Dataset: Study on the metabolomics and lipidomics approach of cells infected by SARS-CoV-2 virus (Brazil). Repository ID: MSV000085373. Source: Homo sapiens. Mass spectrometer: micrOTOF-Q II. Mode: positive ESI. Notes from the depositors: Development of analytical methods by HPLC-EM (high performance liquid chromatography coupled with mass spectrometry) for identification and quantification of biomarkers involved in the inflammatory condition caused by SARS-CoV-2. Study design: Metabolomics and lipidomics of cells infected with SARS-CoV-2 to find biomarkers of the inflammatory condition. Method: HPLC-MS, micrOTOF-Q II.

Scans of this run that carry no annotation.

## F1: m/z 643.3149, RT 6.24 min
**> 30 %** 580.2733,401.1926,272.1598,110.0648
**5–30 %** 643.3076,584.5945,562.2485,498.2268,496.2598,495.2449,468.2090,451.2365,402.2430,378.1808,365.1841,353.0095,328.6921,324.1966,322.1901,315.1742,307.0164,299.1115,296.1745,295.1011,287.1492,286.1943,208.1851,201.1252,173.1163,133.0870,128.1221,121.0751,120.0751,112.1020,111.0697,95.0560

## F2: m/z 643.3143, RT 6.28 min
**> 30 %** 401.1931,353.0417,342.1842,293.0884,111.0733,110.0736,102.0524
**5–30 %** 597.9544,594.1820,580.2902,516.2794,514.2795,486.3669,486.2856,439.2529,421.2397,405.1960,381.2299,373.1978,344.0076,340.2146,336.1190,322.1782,315.1763,315.0774,305.1543,294.1482,287.1250,263.1230,257.1028,252.1137,241.0864,173.1294,132.0643,120.0769,86.0936

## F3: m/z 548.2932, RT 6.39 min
**> 30 %** 548.2888,531.2596,103.0383
**5–30 %** 531.3867,486.3562,485.2422,484.2216,477.2504,459.2767,458.2641,446.1795,429.2206,427.2544,419.2455,386.9877,372.9785,353.1764,347.0320,345.9971,341.1647,325.0134,323.1696,314.9904,307.1705,297.1474,296.1647,295.2757,280.1588,279.1391,147.0604,133.0897,131.0685,130.0519,117.0849
**≤ 5 %** 423.6840,282.1701

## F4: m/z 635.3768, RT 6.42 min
**> 30 %** 635.3854,293.0986,103.0354
**5–30 %** 620.3099,619.3188,591.3466,574.3101,573.3100,415.1998,367.1922,323.1724,297.1571,283.1747,279.1508,160.0624,133.0784,132.0652
**≤ 5 %** 553.9528,517.2825,510.2518,495.4113,485.2828,473.3247,429.2189,397.2411,387.1883,371.2275,364.9925,345.0206,309.1823,302.2067,294.1023,286.1783,247.1361,105.0784,89.0499

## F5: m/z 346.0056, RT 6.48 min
**> 30 %** 303.0134,302.0166,112.0951,111.0866,97.0723
**5–30 %** 346.0044,344.2433,327.1979,299.0544,291.9728,286.9871,265.1795,260.0232,184.9616,181.0457,165.0154,156.0970,151.0906,150.0949,143.9972,141.0103,136.0703,133.9560,133.0784,131.9881,122.0952,120.0795,113.9606,113.1186,108.0773,106.0577,105.0656,103.0581,99.0861,98.0730,97.9706

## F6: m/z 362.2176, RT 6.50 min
**> 30 %** 346.0101,302.0184,112.0923,103.0383
**5–30 %** 356.6907,344.1021,310.3201,303.0170,302.7234,301.0545,300.0205,260.0049,258.0371,207.9250,199.0221,159.9643,150.9813,149.0576,133.0915,131.0082,127.9672,115.1355,114.8598,113.9610,111.1064,110.9788,99.0879,97.0728,95.0527,77.9030
**≤ 5 %** 302.2193,300.9300,299.7160

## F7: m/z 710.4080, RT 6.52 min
**> 30 %** 710.4149,693.3912
**5–30 %** 694.3902,647.0165,104.0358,103.0349
**≤ 5 %** 695.4183,692.9722,691.9919,691.0241,675.3740,650.0234,649.3604,648.0178,621.0254,537.2197,505.9780,485.2890,455.2632,416.2456,385.2041,367.1974,353.2361,346.0053,323.1893,309.1889,303.0477,302.0208,293.0916,131.0888,118.8656,114.1072,113.0944,112.0920,110.0632,105.0376

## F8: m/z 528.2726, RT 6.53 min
**> 30 %** 110.0717
**5–30 %** 526.3231,525.2767,487.7090,441.2417,438.2193,437.2250,414.0517,408.2777,407.1855,406.1725,398.1861,397.1857,390.6756,373.6846,372.1817,368.1153,364.6517,356.6734,350.1516,340.1599,327.1712,324.1506,305.1101,302.0158,299.0905,296.1441,251.1585,245.1898,182.0843,132.0901,128.1004,118.0678,111.0861,103.0413,93.0438

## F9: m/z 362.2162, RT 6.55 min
**> 30 %** 346.0009,302.0141,258.0222
**5–30 %** 347.0315,343.9883,343.0150,303.0236,302.1476,301.0066,285.2477,270.0224,133.1079,114.0878,112.0959,111.0890,102.0648,98.0816,97.0659,95.0704,83.0503
**≤ 5 %** 356.4038,347.7331,345.8082,338.7674,319.9495,301.8563,288.2617,127.9715

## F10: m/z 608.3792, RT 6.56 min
**> 30 %** 608.3751,592.3661,591.3554,315.0721
**5–30 %** 552.3017,534.3239,533.7902,461.2988,456.0374,441.2685,408.2182,372.2232,323.1956,313.1520,309.1860,305.1288,302.1746,300.1527,293.0916,264.1066,136.0789,131.0736,114.0566,110.0678
**≤ 5 %** 485.2688,397.2504,371.2094,368.3011,364.2187,316.1362,308.1591,281.9975,261.0836,124.0331,117.0633,111.0717

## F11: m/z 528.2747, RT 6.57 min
**> 30 %** 437.2204,110.0725
**5–30 %** 526.1611,490.2644,474.2017,471.0126,445.2199,444.0756,439.7339,406.9490,406.1896,404.4483,379.1754,374.1870,363.1738,340.1956,324.1502,323.9962,316.1435,289.1166,259.0253,245.1734,146.0834,136.0811,123.0510,111.0757

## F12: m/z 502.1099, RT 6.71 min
**> 30 %** 502.1096,328.0814,326.0824,291.1141
**5–30 %** 327.0820,309.0590,103.0370
**≤ 5 %** 329.0941,311.0666,290.1171

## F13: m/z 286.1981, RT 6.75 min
**> 30 %** 286.1979
**5–30 %** 260.1027,258.0916,230.9980,100.0649,97.0870
**≤ 5 %** 256.1222

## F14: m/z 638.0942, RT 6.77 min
**> 30 %** 293.0965
**5–30 %** 636.3452,294.1048,132.0578
**≤ 5 %** 503.3199,323.9812,315.0906,295.0962

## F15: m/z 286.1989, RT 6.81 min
**> 30 %** 286.2002
**5–30 %** 100.0774
**≤ 5 %** 284.1961,259.0692,138.9995,121.1531,116.0399,102.0892,91.0465,86.0137

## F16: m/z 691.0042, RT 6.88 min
**> 30 %** 648.0140,647.0200,603.0317,347.0239,346.0111,303.0465
**5–30 %** 683.3060,649.0388,648.7120,630.0531,624.3429,605.0507,569.3802,518.8191,516.4664,515.3168,501.2584,492.2448,481.2944,447.1960,420.2611,405.9404,366.8601,350.9444,322.9348,322.1887,303.9054,302.0209,297.1378,293.1417,291.9617,280.2000,263.9384,263.1161,120.0825,110.0825

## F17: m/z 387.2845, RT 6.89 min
**> 30 %** 387.2859
**5–30 %** 371.7796,355.0190,347.0166,346.0509,337.0188,318.0431,311.0255,303.0832,302.0113,299.7713,276.0287,272.1990,271.1960,265.9984,258.0624,112.9069,110.0632,109.0608,105.0609,98.0684,97.0625
**≤ 5 %** 385.3273,345.7754

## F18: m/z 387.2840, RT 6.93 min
**> 30 %** 387.2802,323.9990
**5–30 %** 372.2455,371.2231,371.0071,370.2768,368.2129,356.0234,355.1066,355.0077,345.9991,338.9766,331.7175,327.2087,311.0321,308.2095,283.1674,273.9610,271.2175,254.1891,163.1420,129.0455,117.0614,109.0646,107.0571,102.9771,101.0646,99.0808,97.0514,96.0771
**≤ 5 %** 385.2958,385.1402,353.7845,302.0013,293.0089

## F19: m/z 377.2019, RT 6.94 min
**> 30 %** 304.1798,303.1683,234.1369,117.0795,115.0919,109.0852,91.0439
**5–30 %** 361.2129,359.1671,355.1956,349.2477,344.2346,340.2135,339.9167,339.2264,337.1985,331.0408,329.1516,323.1913,315.1731,307.1805,303.3293,299.0399,298.1539,295.1399,284.1020,282.1021,279.8726,277.0668,273.0392,117.1350,109.9827,54.0158

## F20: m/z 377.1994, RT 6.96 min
**> 30 %** 303.1702
**5–30 %** 351.2068,346.0497,341.2562,339.0311,317.1120,315.1320,313.8219,304.1794,301.0634,295.0879,136.9873,130.0813,117.0708,109.0477,105.0620,91.0582
**≤ 5 %** 355.9986,355.6889

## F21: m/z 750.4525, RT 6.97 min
**> 30 %** 638.0750,606.3696,593.3639,592.3741,413.2528,381.2311,346.0061,315.0880,293.1102,144.1053,102.0549
**5–30 %** 729.3206,719.3998,706.9428,692.0345,685.3766,664.9780,621.2325,608.3878,607.4213,605.3387,542.3152,524.1308,496.1723,414.2650,402.9821,399.2616,379.1929,340.2201,335.1999,320.1936,302.0203,297.1494,295.1346,262.9720,136.0833

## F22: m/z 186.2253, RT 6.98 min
**> 30 %** 130.1571
**5–30 %** 131.1586,128.1426

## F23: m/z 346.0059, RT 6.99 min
**> 30 %** 302.0198,112.0985
**5–30 %** 346.0080,344.0798,327.2286,327.0632,326.2504,326.0735,325.0552,310.1954,303.0366,299.0553,297.1433,286.0627,284.0305,258.0297,257.8959,156.0152,153.0039,135.0484,129.9696,117.9504,116.9800,115.9757,113.1052,111.0877,108.1071,107.0800,106.0586,100.9633,95.0562,89.0524
**≤ 5 %** 329.3133,302.8140,259.0165,143.9928

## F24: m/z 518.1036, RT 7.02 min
**> 30 %** 324.0660
**5–30 %** 503.2915,477.0044,437.1014,409.9178,391.9400,389.9536,389.2600,369.1276,368.1040,347.0193,346.0019,345.1241,344.0809,343.0880,342.0846,327.0640,326.0543,310.0119,309.0263,299.0604,298.0510,297.1176,296.0472,287.1919,285.0457,279.0470,270.0557,262.0891,230.8481,161.9961,145.0711,127.9793,124.0734,112.0938
**≤ 5 %** 343.7547

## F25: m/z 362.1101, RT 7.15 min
**> 30 %** 346.0009,302.0202,298.1529
**5–30 %** 360.2857,347.0008,346.1489,303.0170,300.0228,299.1658,291.1834,289.1870,285.0489,273.0575,271.1484,267.1415,258.0229,255.0725,244.1479,162.0676,153.1291,150.0934,149.0937,136.0636,121.0735,120.0766,118.0576,116.9869,114.9800,112.0943,108.0734,105.0308,100.9579,99.0870,98.0781,97.0765
**≤ 5 %** 342.0690

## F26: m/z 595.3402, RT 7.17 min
**> 30 %** 595.3480,345.1856
**5–30 %** 593.3224,470.2850,285.1599
**≤ 5 %** 575.3157,539.2542,530.0127,489.8838,482.2803,481.2898,469.2541,446.8948,427.9550,346.2493,345.9961,344.1667,337.2572,330.6805,329.1717,327.2328,326.1797,325.0090,323.1925,321.9948,309.0524,302.9993,302.0046,298.1657,298.0092,293.0938,286.1595,280.9084,108.0988,107.0754,103.0331

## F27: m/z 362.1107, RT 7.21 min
**> 30 %** 346.0155,302.0180
**5–30 %** 360.2708,343.3623,303.0309,299.1341,298.1509,283.1277,279.1333,258.0311,159.9686,155.0055,151.0154,149.9601,149.0715,144.9978,136.1193,136.0773,134.0488,122.0893,120.0766,114.9364,113.1019,112.1010,111.0953,108.0978,106.0454,105.0739,103.0510,97.0672,94.0602,93.0628
**≤ 5 %** 300.0248,256.0511,130.9723,95.0790

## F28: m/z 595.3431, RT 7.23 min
**> 30 %** 595.3373,346.1936
**5–30 %** 593.3425,580.1184,576.2444,561.8981,548.8459,533.0273,525.5495,517.8901,511.9049,509.9028,507.9715,471.2493,415.2864,383.9626,368.2698,365.9752,348.1903,346.0227,345.1858,344.1600,343.1391,332.1578,293.8108,293.0892,286.1493,285.1510,285.0067,275.2454,273.1622,268.1452,267.7633,267.1386,253.1634,121.0973

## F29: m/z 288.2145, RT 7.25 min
**> 30 %** 288.2119
**5–30 %** 272.1666,253.1987,105.0530,95.0779,85.0201
**≤ 5 %** 259.9078,176.0401,129.9762

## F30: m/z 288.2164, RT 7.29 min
**> 30 %** 288.2197
**5–30 %** 286.0615,122.0555
**≤ 5 %** 286.7034
